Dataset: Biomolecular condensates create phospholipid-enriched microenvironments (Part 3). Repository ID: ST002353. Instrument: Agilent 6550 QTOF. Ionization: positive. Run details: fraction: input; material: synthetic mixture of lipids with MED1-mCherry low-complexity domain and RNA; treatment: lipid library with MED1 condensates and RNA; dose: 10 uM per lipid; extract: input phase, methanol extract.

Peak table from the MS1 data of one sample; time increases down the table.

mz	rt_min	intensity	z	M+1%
181.122	8.52	8.7e3	-	-
195.108	8.52	7.0e3	-	-
315.260	8.54	1.4e4	-	-
271.191	8.54	1.2e4	-	-
257.181	8.54	8.5e3	-	-
279.269	8.54	8.0e3	-	-
204.121	8.54	7.3e3	-	-
277.251	8.55	1.6e4	-	-
257.211	8.55	9.9e3	-	-
267.125	8.55	9.7e3	-	-
173.056	8.57	1.8e4	-	-
255.195	8.57	1.2e4	-	-
313.195	8.57	1.1e4	-	-
176.103	8.57	7.1e3	-	-
663.454	8.57	6.4e3	-	-
295.202	8.58	3.7e4	-	-
338.342	8.58	2.0e4	-	-
342.227	8.58	1.2e4	-	-
922.010	8.58	1.1e4	-	-
301.239	8.58	1.0e4	-	-
246.171	8.58	8.6e3	-	-
228.232	8.58	8.3e3	-	-
314.266	8.58	7.4e3	-	-
372.248	8.58	6.5e3	-	-
275.256	8.58	5.5e3	-	-
302.197	8.60	3.2e4	-	-
209.155	8.60	2.6e4	-	-
266.212	8.60	1.8e4	-	-
269.247	8.60	1.6e4	-	-
236.166	8.60	1.4e4	-	-
213.149	8.60	1.2e4	-	-
165.055	8.60	1.2e4	-	-
346.010	8.60	1.1e4	-	-
289.249	8.60	1.1e4	-	-
239.127	8.60	8.8e3	-	-
328.213	8.60	8.7e3	-	-
755.534	8.60	8.2e3	2	78
199.136	8.60	7.9e3	-	-
280.160	8.60	6.2e3	-	-
349.306	8.60	6.1e3	-	-
372.317	8.60	5.7e3	-	-
774.590	8.62	2.6e4	1	31
241.216	8.62	1.9e4	-	-
307.300	8.62	1.9e4	1	32
335.331	8.62	1.6e4	-	-
283.224	8.62	1.4e4	-	-
196.170	8.62	1.4e4	-	-
269.139	8.62	1.3e4	-	-
313.273	8.62	1.3e4	-	-
299.257	8.62	1.2e4	-	-
224.165	8.62	1.2e4	-	-
134.081	8.62	1.0e4	-	-
210.118	8.62	1.0e4	-	-
250.987	8.62	1.0e4	-	-
297.278	8.62	1.0e4	-	-
191.105	8.62	8.0e3	-	-
337.062	8.62	7.7e3	-	-
284.295	8.62	7.5e3	-	-
109.101	8.62	6.7e3	-	-
281.248	8.62	6.3e3	-	-
245.182	8.62	6.2e3	-	-
356.244	8.62	5.6e3	-	-
365.245	8.62	5.5e3	-	-
211.169	8.62	5.5e3	-	-
258.208	8.62	5.4e3	-	-
149.023	8.63	2.5e4	-	-
292.191	8.63	2.0e4	-	-
792.630	8.63	1.9e4	1	56
255.123	8.63	1.7e4	-	-
354.231	8.63	1.6e4	-	-
285.241	8.63	1.3e4	-	-
171.138	8.63	1.2e4	-	-
271.226	8.63	1.1e4	-	-
357.238	8.63	1.0e4	-	-
341.199	8.63	1.0e4	-	-
257.181	8.63	9.6e3	-	-
259.199	8.63	8.7e3	-	-
89.034	8.63	8.4e3	-	-
282.279	8.63	8.1e3	-	-
212.171	8.63	7.9e3	-	-
330.255	8.63	6.2e3	-	-
153.063	8.63	6.1e3	-	-
115.050	8.63	6.0e3	-	-
261.221	8.63	5.7e3	-	-
228.202	8.63	5.5e3	-	-
209.118	8.65	3.7e4	-	-
263.235	8.65	2.6e4	-	-
213.185	8.65	2.1e4	-	-
238.144	8.65	2.0e4	-	-
154.086	8.65	1.6e4	-	-
161.096	8.65	1.3e4	-	-
410.254	8.65	1.2e4	-	-
391.285	8.65	1.2e4	-	-
313.198	8.65	1.2e4	-	-
253.143	8.65	1.1e4	-	-
219.174	8.65	1.1e4	-	-
309.173	8.65	1.1e4	-	-
283.264	8.65	1.1e4	-	-
249.185	8.65	1.0e4	-	-
327.289	8.65	9.6e3	-	-
261.242	8.65	8.5e3	-	-
357.302	8.65	7.8e3	-	-
153.093	8.65	7.5e3	-	-
207.066	8.65	7.2e3	-	-
233.190	8.65	6.9e3	-	-
394.260	8.65	6.7e3	-	-
339.340	8.65	6.5e3	-	-
247.226	8.65	6.4e3	-	-
455.385	8.65	6.0e3	-	-
238.180	8.65	6.0e3	-	-
350.243	8.65	5.7e3	-	-
439.390	8.65	5.7e3	-	-
356.311	8.65	5.7e3	-	-
165.093	8.65	5.7e3	-	-
195.111	8.65	5.5e3	-	-
353.304	8.65	5.1e3	-	-
674.463	8.67	2.0e4	-	-
265.253	8.67	1.3e4	-	-
276.194	8.67	1.1e4	-	-
280.191	8.67	1.0e4	-	-
254.175	8.67	9.8e3	-	-
243.164	8.67	8.1e3	-	-
64.015	8.67	7.4e3	-	-
428.270	8.67	7.1e3	-	-
170.118	8.67	6.9e3	-	-
221.189	8.67	6.8e3	-	-
141.091	8.67	6.6e3	-	-
324.216	8.67	6.4e3	-	-
211.132	8.67	6.2e3	-	-
278.258	8.67	5.7e3	-	-
166.090	8.67	5.4e3	-	-
279.230	8.67	5.3e3	-	-
213.115	8.67	4.9e3	-	-
209.189	8.68	2.0e4	-	-
148.061	8.68	1.8e4	-	-
100.050	8.68	1.7e4	-	-
255.232	8.68	1.7e4	-	-
323.185	8.68	1.2e4	-	-
278.182	8.68	1.1e4	-	-
217.083	8.68	1.1e4	-	-
256.263	8.68	8.1e3	-	-
273.208	8.68	8.0e3	-	-
303.269	8.68	7.7e3	-	-
259.159	8.68	7.3e3	-	-
349.346	8.68	7.2e3	-	-
286.235	8.68	6.4e3	-	-
256.193	8.68	6.3e3	-	-
278.209	8.68	6.3e3	-	-
328.277	8.68	6.3e3	-	-
399.352	8.68	5.6e3	-	-
298.204	8.68	5.5e3	-	-
650.476	8.70	1.5e4	1	39
206.079	8.70	1.4e4	-	-
385.306	8.70	1.2e4	-	-
185.154	8.70	1.2e4	-	-
273.181	8.70	8.7e3	-	-
285.174	8.70	7.7e3	-	-
183.102	8.70	7.7e3	-	-
196.135	8.70	7.0e3	-	-
306.205	8.70	4.6e3	-	-
791.562	8.72	1.3e4	2	79
167.107	8.72	7.8e3	-	-
824.486	8.72	6.7e3	-	-
305.273	8.72	6.1e3	-	-
253.215	8.72	6.1e3	-	-
210.156	8.72	5.8e3	-	-
239.200	8.72	5.8e3	-	-
363.321	8.72	5.6e3	-	-
251.134	8.72	5.2e3	-	-
309.279	8.72	5.1e3	-	-
242.218	8.72	4.9e3	-	-
58.064	8.72	4.8e3	-	-
277.104	8.73	2.4e4	-	-
764.376	8.73	1.1e4	-	-
267.196	8.73	9.6e3	-	-
363.164	8.73	9.2e3	-	-
261.239	8.73	6.7e3	-	-
286.065	8.75	4.0e4	-	-
131.045	8.75	3.1e4	-	-
742.394	8.75	2.9e4	1	39
358.210	8.75	2.9e4	1	23
208.123	8.75	1.2e4	-	-
169.169	8.75	9.0e3	-	-
233.077	8.77	2.7e4	-	-
146.045	8.77	8.8e3	-	-
155.082	8.78	3.6e4	-	-
936.517	8.78	6.7e3	-	-
938.495	8.78	6.0e3	-	-
778.399	8.80	1.1e4	-	-
907.501	8.80	8.7e3	-	-
111.054	8.80	8.5e3	-	-
680.497	8.82	2.8e4	1	39
644.426	8.82	2.1e4	1	37
1243.880	8.82	8.7e3	1	73
144.066	8.85	1.3e4	-	-
779.402	8.85	5.3e3	-	-
970.455	8.87	7.2e3	-	-
300.244	8.87	5.5e3	-	-
202.180	8.88	9.4e3	-	-
324.138	8.88	6.9e3	-	-
64.015	8.88	6.7e3	-	-
287.228	8.90	1.1e4	-	-
410.220	8.90	7.8e3	-	-
213.113	8.90	5.5e3	-	-
316.247	8.90	4.9e3	-	-
342.294	8.90	4.8e3	-	-
191.143	8.90	3.7e3	-	-
510.319	8.91	3.5e4	1	27
426.213	8.91	9.5e3	-	-
233.190	8.91	6.4e3	-	-
338.236	8.91	6.2e3	-	-
153.063	8.91	5.9e3	-	-
261.221	8.91	5.2e3	-	-
371.000	8.91	5.1e3	-	-
317.284	8.91	4.8e3	-	-
114.066	8.93	1.2e4	-	-
215.068	8.93	1.1e4	-	-
265.182	8.93	9.3e3	-	-
153.092	8.93	6.6e3	-	-
141.091	8.93	6.6e3	-	-
356.246	8.93	5.4e3	-	-
324.216	8.93	5.2e3	-	-
297.205	8.93	4.9e3	-	-
100.076	8.93	4.8e3	-	-
207.174	8.93	4.7e3	-	-
588.296	8.93	4.5e3	-	-
976.449	8.93	4.4e3	-	-
281.210	8.93	4.4e3	-	-
352.016	8.93	4.1e3	-	-
585.430	8.93	4.0e3	-	-
332.184	8.95	8.2e3	-	-
296.106	8.95	6.0e3	-	-
328.278	8.95	5.5e3	-	-
337.062	8.95	5.2e3	-	-
275.164	8.95	5.1e3	-	-
376.210	8.95	5.0e3	-	-
137.096	8.95	4.7e3	-	-
833.656	8.95	3.8e3	-	-
550.628	8.96	1.0e4	1	46
341.304	8.96	8.3e3	-	-
86.060	8.96	7.1e3	-	-
663.455	8.96	6.5e3	-	-
104.070	8.96	5.7e3	-	-
239.199	8.96	5.4e3	-	-
386.317	8.96	5.1e3	-	-
474.961	8.96	5.1e3	-	-
183.138	8.96	4.9e3	-	-
42.032	8.96	4.9e3	-	-
298.204	8.96	4.8e3	-	-
288.217	8.96	4.8e3	-	-
399.283	8.96	4.5e3	-	-
415.238	8.96	4.0e3	-	-
489.133	8.98	3.2e4	-	-
120.066	8.98	2.3e4	-	-
224.209	8.98	1.3e4	-	-
259.198	8.98	8.7e3	-	-
813.573	8.98	7.0e3	2	92
255.158	8.98	6.5e3	-	-
216.125	8.98	6.3e3	-	-
264.239	8.98	5.7e3	-	-
339.339	8.98	5.6e3	-	-
386.258	8.98	5.4e3	-	-
334.175	8.98	5.0e3	-	-
278.258	8.98	4.9e3	-	-
363.361	8.98	4.9e3	-	-
745.419	8.98	4.7e3	-	-
284.223	8.98	4.4e3	-	-
204.120	8.98	4.3e3	-	-
649.099	8.98	4.1e3	-	-
231.177	8.98	4.1e3	-	-
340.220	8.98	4.1e3	-	-
740.464	9.00	3.7e4	1	35
122.081	9.00	3.5e4	-	-
364.099	9.00	1.4e4	-	-
379.250	9.00	1.1e4	-	-
709.017	9.00	1.0e4	-	-
711.014	9.00	1.0e4	-	-
713.012	9.00	9.8e3	-	-
327.208	9.00	9.3e3	-	-
376.994	9.00	9.2e3	-	-
335.148	9.00	9.1e3	-	-
522.597	9.00	8.5e3	-	-
239.126	9.00	7.9e3	-	-
357.309	9.00	7.4e3	-	-
194.116	9.00	7.4e3	-	-
647.103	9.00	7.1e3	-	-
89.035	9.00	6.8e3	-	-
256.192	9.00	6.7e3	-	-
341.242	9.00	6.7e3	-	-
349.346	9.00	6.5e3	-	-
399.357	9.00	6.3e3	-	-
247.093	9.00	6.1e3	-	-
303.269	9.00	6.1e3	-	-
286.240	9.00	6.0e3	-	-
280.162	9.00	6.0e3	-	-
299.162	9.00	5.8e3	-	-
296.206	9.00	5.7e3	-	-
275.256	9.00	5.6e3	-	-
111.044	9.00	5.5e3	-	-
152.071	9.00	5.2e3	-	-
370.333	9.00	5.1e3	-	-
359.290	9.00	4.8e3	-	-
179.110	9.00	4.5e3	-	-
169.123	9.00	4.4e3	-	-
247.205	9.00	4.1e3	-	-
301.142	9.00	4.0e3	-	-
583.414	9.00	3.7e3	-	-
118.050	9.01	3.3e4	-	-
793.632	9.01	8.0e3	-	-
72.044	9.01	7.0e3	-	-
279.194	9.01	6.9e3	-	-
313.146	9.01	6.1e3	-	-
278.209	9.01	5.8e3	-	-
329.096	9.01	5.5e3	-	-
199.101	9.01	5.2e3	-	-
715.011	9.01	4.9e3	-	-
251.135	9.01	4.8e3	-	-
378.990	9.01	4.7e3	-	-
348.188	9.01	4.7e3	-	-
353.304	9.01	4.6e3	-	-
172.098	9.01	4.4e3	-	-
214.088	9.01	4.3e3	-	-
412.375	9.01	3.9e3	-	-
256.234	9.01	3.9e3	-	-
285.214	9.03	1.5e4	-	-
399.250	9.03	9.9e3	-	-
253.044	9.03	9.6e3	-	-
343.288	9.03	8.8e3	-	-
395.256	9.03	8.1e3	-	-
213.088	9.03	7.6e3	-	-
188.075	9.03	7.3e3	-	-
150.076	9.03	7.1e3	-	-
490.135	9.03	6.6e3	-	-
284.295	9.03	6.4e3	-	-
491.130	9.03	6.0e3	-	-
200.129	9.03	5.9e3	-	-
253.215	9.03	5.6e3	-	-
281.175	9.03	5.6e3	-	-
166.091	9.03	5.5e3	-	-
276.160	9.03	5.4e3	-	-
214.185	9.03	4.9e3	-	-
236.201	9.03	4.8e3	-	-
336.327	9.03	4.6e3	-	-
402.234	9.05	2.0e4	1	25
249.221	9.05	1.7e4	-	-
371.075	9.05	1.7e4	-	-
371.289	9.05	1.6e4	-	-
371.318	9.05	1.3e4	-	-
339.229	9.05	1.0e4	-	-
287.196	9.05	9.9e3	-	-
407.189	9.05	7.9e3	-	-
282.279	9.05	7.6e3	-	-
314.264	9.05	6.5e3	-	-
399.353	9.05	6.3e3	-	-
275.237	9.05	5.8e3	-	-
330.256	9.05	5.6e3	-	-
230.142	9.05	5.3e3	-	-
339.343	9.05	5.3e3	-	-
374.363	9.05	5.3e3	-	-
286.274	9.05	5.1e3	-	-
309.280	9.05	4.3e3	-	-
384.350	9.05	4.1e3	-	-
401.265	9.05	3.9e3	-	-
235.058	9.06	3.2e4	-	-
353.234	9.06	2.7e4	-	-
279.160	9.06	2.4e4	-	-
219.100	9.06	1.8e4	-	-
343.257	9.06	1.6e4	-	-
675.467	9.06	9.7e3	-	-
707.018	9.06	9.1e3	1	54
178.108	9.06	8.4e3	-	-
425.373	9.06	7.0e3	-	-
167.107	9.06	6.5e3	-	-
259.160	9.06	5.8e3	-	-
197.120	9.06	5.7e3	-	-
365.131	9.06	5.7e3	-	-
342.304	9.06	5.6e3	-	-
339.290	9.06	5.2e3	-	-
272.225	9.06	4.8e3	-	-
483.415	9.06	4.8e3	-	-
216.160	9.06	4.7e3	-	-
222.187	9.06	4.7e3	-	-
236.096	9.06	4.4e3	-	-
202.144	9.06	4.3e3	-	-
270.249	9.06	4.3e3	-	-
171.107	9.06	4.2e3	-	-
346.256	9.06	4.1e3	-	-
725.004	9.06	4.1e3	-	-
295.262	9.06	4.0e3	-	-
703.021	9.08	1.7e4	1	46
355.296	9.08	1.6e4	-	-
252.126	9.08	7.4e3	-	-
261.167	9.08	7.1e3	-	-
358.224	9.08	5.5e3	-	-
308.300	9.08	5.4e3	-	-
281.248	9.08	5.3e3	-	-
337.236	9.08	5.3e3	-	-
443.271	9.08	5.1e3	-	-
342.295	9.08	4.9e3	-	-
775.593	9.08	4.9e3	-	-
